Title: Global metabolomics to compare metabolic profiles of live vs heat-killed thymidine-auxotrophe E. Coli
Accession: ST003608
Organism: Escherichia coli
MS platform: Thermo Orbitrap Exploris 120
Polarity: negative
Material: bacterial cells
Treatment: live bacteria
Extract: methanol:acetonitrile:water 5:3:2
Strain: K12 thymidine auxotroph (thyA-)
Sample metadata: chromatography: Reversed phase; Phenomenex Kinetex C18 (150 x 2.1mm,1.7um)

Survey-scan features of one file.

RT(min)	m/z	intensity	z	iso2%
2.37	714.508	2.3e5	-	-
2.37	377.273	2.1e5	-	-
2.37	537.394	2.0e5	-	-
2.37	418.174	1.7e5	-	-
2.37	467.298	1.7e5	-	-
2.37	713.426	1.7e5	-	-
2.37	345.283	1.6e5	-	-
2.37	569.168	1.6e5	-	-
2.37	559.308	1.3e5	-	-
2.37	369.269	6.2e5	-	-
2.37	299.259	4.8e5	-	-
2.37	703.599	4.8e5	-	-
2.37	459.255	4.7e5	-	-
2.37	614.358	3.8e5	-	-
2.37	509.385	3.6e5	-	-
2.37	493.188	3.3e5	-	-
2.37	743.543	3.2e5	-	-
2.37	335.236	2.1e5	-	-
2.37	762.501	2.0e5	-	-
2.37	765.504	1.7e5	-	-
2.37	613.560	1.6e5	-	-
2.38	517.278	5.6e5	-	-
2.38	398.258	4.1e5	-	-
2.38	688.492	3.2e5	-	-
2.38	127.341	1.6e5	-	-
2.38	261.985	1.3e5	-	-
2.38	505.375	3.9e5	-	-
2.38	213.186	3.2e5	-	-
2.38	543.481	2.0e5	-	-
2.38	372.304	1.9e5	-	-
2.38	91.816	1.4e5	-	-
2.38	115.004	1.0e5	-	-
2.39	134.865	3.2e5	-	-
2.39	125.900	2.2e5	-	-
2.39	127.897	1.2e5	-	-
2.39	469.293	3.1e5	-	-
2.39	76.940	1.8e5	-	-
2.39	80.975	1.3e5	-	-
2.40	76.829	5.4e5	-	-
2.40	307.205	2.6e5	-	-
2.40	121.030	2.0e5	-	-
2.40	365.211	1.5e5	-	-
2.40	309.174	1.4e5	-	-
2.40	681.552	5.6e5	-	-
2.40	241.073	4.6e5	-	-
2.40	509.337	3.4e5	-	-
2.40	291.200	3.2e5	-	-
2.40	121.016	2.6e5	-	-
2.40	165.019	2.4e5	-	-
2.40	721.605	1.7e5	-	-
2.40	737.516	1.5e5	-	-
2.40	660.380	1.5e5	-	-
2.40	346.171	1.5e5	-	-
2.40	281.249	1.1e5	-	-
2.41	337.143	3.8e5	-	-
2.41	125.900	3.2e5	-	-
2.41	445.231	2.1e5	-	-
2.41	575.249	1.9e5	-	-
2.41	365.236	1.5e5	-	-
2.41	94.981	1.3e5	-	-
2.41	79.719	4.0e5	-	-
2.41	297.244	3.8e5	-	-
2.41	500.234	3.2e5	-	-
2.41	135.971	2.2e5	-	-
2.41	79.831	1.4e5	-	-
2.41	312.172	3.6e5	-	-
2.41	737.626	2.5e5	-	-
2.41	338.237	2.0e5	-	-
2.41	351.231	1.8e5	-	-
2.42	736.622	3.2e5	-	-
2.42	551.158	1.8e5	-	-
2.42	705.581	1.6e5	-	-
2.42	735.619	1.3e5	-	-
2.42	255.088	8.6e4	-	-
2.42	404.140	2.4e5	-	-
2.42	779.571	1.9e5	-	-
2.42	545.210	1.6e5	-	-
2.43	545.238	2.7e5	-	-
2.43	419.169	1.9e5	-	-
2.43	269.212	1.7e5	-	-
2.43	147.959	1.6e5	-	-
2.43	545.264	1.6e5	-	-
2.43	393.224	1.2e5	-	-
2.43	91.317	3.5e5	-	-
2.43	710.597	2.2e5	-	-
2.43	225.186	2.0e5	-	-
2.44	369.301	2.6e5	-	-
2.44	365.289	2.3e5	-	-
2.44	694.270	1.3e5	-	-
2.44	160.869	1.3e5	-	-
2.44	505.206	6.6e5	-	-
2.44	539.390	1.9e5	-	-
2.44	126.905	1.7e5	-	-
2.45	251.096	2.6e5	-	-
2.45	369.241	2.5e5	-	-
2.45	581.186	2.1e5	-	-
2.45	596.453	1.7e5	-	-
2.45	110.811	1.5e5	-	-
2.45	268.059	1.1e5	-	-
2.45	708.591	3.6e5	1	-
